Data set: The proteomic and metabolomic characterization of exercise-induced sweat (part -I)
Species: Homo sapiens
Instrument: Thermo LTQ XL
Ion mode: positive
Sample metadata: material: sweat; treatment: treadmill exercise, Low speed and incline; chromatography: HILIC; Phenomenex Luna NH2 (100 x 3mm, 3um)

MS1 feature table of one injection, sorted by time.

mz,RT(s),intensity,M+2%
86.096,467,1.1e5,-
72.080,469,1.1e5,-
73.076,469,1.2e5,-
73.076,476,1.1e5,-
72.080,484,9.0e4,-
73.076,507,1.1e5,-
124.086,508,1.1e5,-
115.086,521,1.1e5,-
83.060,524,1.1e5,-
90.091,525,1.1e5,-
70.065,540,1.2e5,-
90.091,541,1.2e5,-
139.119,554,1.2e5,-
116.070,559,1.0e5,-
86.096,562,1.1e5,-
72.080,571,1.1e5,-
86.096,572,1.1e5,-
86.096,578,1.2e5,-
87.092,638,1.1e5,-
122.084,753,1.1e5,-
105.042,759,1.2e5,-
72.081,778,9.8e4,-
73.076,788,1.2e5,-
87.091,794,1.1e5,-
90.091,794,1.0e5,-
75.100,799,1.2e5,-
70.065,804,1.2e5,-
186.857,816,1.2e5,-
73.076,820,1.0e5,-
105.041,821,1.0e5,-
73.076,824,1.1e5,-
70.065,827,9.0e4,-
87.091,827,1.0e5,-
116.070,831,1.2e5,-
87.091,831,1.1e5,-
116.070,848,1.2e5,-
195.123,850,1.2e5,-
75.100,850,1.2e5,-
72.081,852,1.2e5,-
186.900,867,8.8e4,-
195.123,868,1.0e5,-
86.096,868,1.1e5,-
195.123,870,1.1e5,-
87.092,870,9.7e4,-
75.100,871,1.2e5,-
73.076,872,1.1e5,-
83.060,872,1.1e5,-
86.096,878,1.1e5,-
186.855,879,1.2e5,-
83.060,879,9.4e4,-
116.070,881,1.1e5,-
87.092,882,1.0e5,-
195.123,887,1.2e5,-
75.100,889,1.2e5,-
186.893,890,1.1e5,-
86.096,890,1.2e5,-
105.042,891,1.2e5,-
195.121,892,1.1e5,-
75.100,893,8.3e4,-
86.096,894,1.1e5,-
105.042,895,1.1e5,-
83.060,896,1.1e5,-
116.070,896,1.0e5,-
105.042,899,1.2e5,-
70.065,904,9.1e4,-
86.096,905,1.1e5,-
195.122,905,1.1e5,-
83.060,908,8.2e4,-
116.070,910,1.1e5,-
86.096,917,1.2e5,-
74.060,921,1.2e5,-
83.060,922,1.1e5,-
83.060,927,1.1e5,-
75.099,927,8.2e4,-
74.060,928,8.4e4,-
75.100,932,8.2e4,-
83.060,935,9.7e4,-
75.100,935,7.2e4,-
116.070,935,1.2e5,-
86.096,938,1.1e5,-
186.871,939,1.2e5,-
195.123,939,9.9e4,-
195.123,941,8.4e4,-
186.848,941,1.0e5,-
74.060,950,1.1e5,-
83.060,953,1.1e5,-
74.060,954,1.1e5,-
87.092,954,9.7e4,-
86.096,956,1.0e5,-
195.123,957,8.8e4,-
74.060,958,1.0e5,-
186.860,958,1.1e5,-
116.071,959,1.2e5,-
86.097,959,8.6e4,-
74.060,959,1.1e5,-
86.096,962,9.3e4,-
195.122,963,1.0e5,-
74.060,964,1.2e5,-
186.882,967,1.1e5,-
86.096,967,1.1e5,-
195.123,967,8.7e4,-
86.096,971,9.8e4,-
74.060,972,1.2e5,-
74.060,977,9.3e4,-
86.096,977,1.1e5,-
186.877,992,1.2e5,-
86.096,996,8.5e4,-
186.858,997,1.2e5,-
83.060,997,1.0e5,-
86.096,998,1.2e5,-
74.060,1000,1.2e5,-
116.070,1001,1.2e5,-
186.852,1001,1.1e5,-
87.091,1002,9.8e4,-
86.097,1003,9.7e4,-
75.099,1009,8.1e4,-
186.883,1012,1.2e5,-
74.060,1012,1.2e5,-
73.076,1013,8.8e4,-
86.096,1016,1.1e5,-
74.060,1020,9.6e4,-
87.092,1022,1.1e5,-
87.092,1025,1.2e5,-
116.070,1028,1.0e5,-
86.096,1031,1.1e5,-
87.091,1031,1.0e5,-
124.087,1037,1.1e5,-
186.875,1040,1.2e5,-
87.091,1041,1.2e5,-
74.060,1041,9.9e4,-
83.060,1043,7.1e4,-
186.904,1044,1.0e5,-
124.087,1046,1.2e5,-
87.091,1047,9.3e4,-
90.055,1048,1.1e5,-
86.096,1048,9.2e4,-
186.881,1051,1.1e5,-
87.092,1051,9.0e4,-
74.060,1051,1.0e5,-
116.070,1051,1.0e5,-
116.070,1054,9.3e4,-
139.118,1056,7.3e4,-
74.060,1057,1.1e5,-
87.092,1061,9.8e4,-
74.060,1062,9.3e4,-
116.070,1063,1.0e5,-
70.065,1065,7.8e4,-
74.060,1066,1.1e5,-
87.091,1066,8.7e4,-
73.076,1066,8.7e4,-
139.119,1067,8.9e4,-
87.092,1070,1.1e5,-
74.060,1073,9.7e4,-
72.081,1075,8.3e4,-
74.060,1077,1.1e5,-
86.096,1078,1.1e5,-
116.070,1079,1.1e5,-
116.070,1084,1.1e5,-
87.091,1084,9.8e4,-
86.096,1085,8.2e4,-
90.055,1085,1.2e5,-
74.060,1085,9.8e4,-
87.092,1087,1.1e5,-
124.087,1089,1.0e5,-
74.060,1091,1.1e5,-
116.070,1093,1.1e5,-
87.091,1098,9.6e4,-
90.055,1099,9.8e4,-
90.055,1100,1.2e5,-
87.091,1100,9.5e4,-
73.076,1101,9.5e4,-
116.070,1101,1.2e5,-
87.091,1103,8.4e4,-
139.119,1104,9.0e4,-
74.060,1105,1.1e5,-
87.091,1106,1.0e5,-
124.086,1107,1.2e5,-
86.096,1107,1.1e5,-
87.092,1109,9.7e4,-
74.060,1111,1.1e5,-
87.091,1112,1.1e5,-
90.055,1115,9.7e4,-
87.092,1121,1.1e5,-
74.060,1123,9.7e4,-
86.096,1124,1.0e5,-
73.076,1127,6.7e4,-
90.055,1129,1.1e5,-
74.060,1130,1.0e5,-
186.873,1136,1.2e5,-
116.070,1139,9.0e4,-
116.070,1140,1.0e5,-
83.060,1145,7.4e4,-
116.070,1145,9.8e4,-
74.060,1146,8.0e4,-
86.096,1146,9.2e4,-
90.055,1146,1.2e5,-
124.087,1149,1.2e5,-
73.076,1149,8.8e4,-
87.091,1152,1.0e5,-
90.054,1152,8.7e4,-
74.060,1155,1.2e5,-
74.060,1159,9.8e4,-
86.096,1160,1.0e5,-
116.070,1162,1.2e5,-
186.882,1162,1.2e5,-
90.055,1162,1.2e5,-
73.076,1163,1.0e5,-
90.055,1166,1.0e5,-
74.060,1167,9.0e4,-
90.054,1167,1.1e5,-
74.060,1170,1.1e5,-
83.060,1170,7.9e4,-
186.859,1171,1.2e5,-
90.055,1173,1.2e5,-
116.070,1174,1.2e5,-
74.060,1175,1.2e5,-
83.060,1176,9.4e4,-
86.096,1179,1.0e5,-
74.060,1181,1.2e5,-
90.055,1181,1.1e5,-
83.060,1185,8.4e4,-
186.891,1187,9.3e4,-
74.060,1188,9.3e4,-
86.096,1190,8.6e4,-
83.060,1191,8.0e4,-
74.060,1192,1.0e5,-
87.092,1195,1.0e5,-
116.070,1198,1.2e5,-
186.858,1201,1.2e5,-
86.096,1202,7.3e4,-
74.060,1203,8.8e4,-
87.091,1204,1.1e5,-
74.060,1208,9.1e4,-
195.122,1208,8.3e4,-
74.060,1212,7.0e4,-
74.060,1214,9.9e4,-
73.076,1217,1.0e5,-
86.096,1217,7.3e4,-
90.055,1220,9.5e4,-
124.086,1220,1.2e5,-
74.060,1220,9.6e4,-
124.086,1222,1.1e5,-
90.055,1223,1.0e5,-
90.055,1226,8.9e4,-
73.076,1227,8.1e4,-
87.092,1227,1.0e5,-
83.060,1227,8.5e4,-
116.070,1228,1.0e5,-
90.055,1228,1.0e5,-
87.091,1229,1.1e5,-
74.060,1230,9.9e4,-
73.076,1233,8.3e4,-
72.080,1233,9.1e4,-
90.055,1234,1.1e5,-
86.096,1236,8.7e4,-
74.060,1238,9.5e4,-
116.070,1240,1.1e5,-
73.076,1241,8.1e4,-
74.060,1241,1.2e5,-
87.091,1241,1.1e5,-
74.060,1244,9.9e4,-
86.097,1245,1.0e5,-
87.091,1246,1.1e5,-
116.070,1247,1.1e5,-
186.890,1248,1.2e5,-
74.060,1249,8.8e4,-
87.091,1250,1.1e5,-
90.055,1251,1.1e5,-
124.087,1252,1.1e5,-
186.863,1254,1.1e5,-
116.070,1254,1.1e5,-
116.070,1258,8.1e4,-
74.060,1261,1.0e5,-
72.080,1262,7.1e4,-
116.070,1262,1.2e5,-
124.087,1265,1.2e5,-
116.070,1265,1.1e5,-
83.060,1265,7.7e4,-
124.087,1268,1.1e5,-
186.862,1268,1.1e5,-
74.060,1268,1.0e5,-
116.070,1271,9.4e4,-
87.091,1273,1.1e5,-
86.096,1274,1.0e5,-
186.883,1276,1.1e5,-
116.070,1276,1.1e5,-
90.055,1281,9.5e4,-
116.070,1282,1.1e5,-
90.055,1283,9.8e4,-
73.076,1283,1.2e5,-
87.091,1285,1.1e5,-
73.076,1287,8.5e4,-
116.070,1288,1.1e5,-
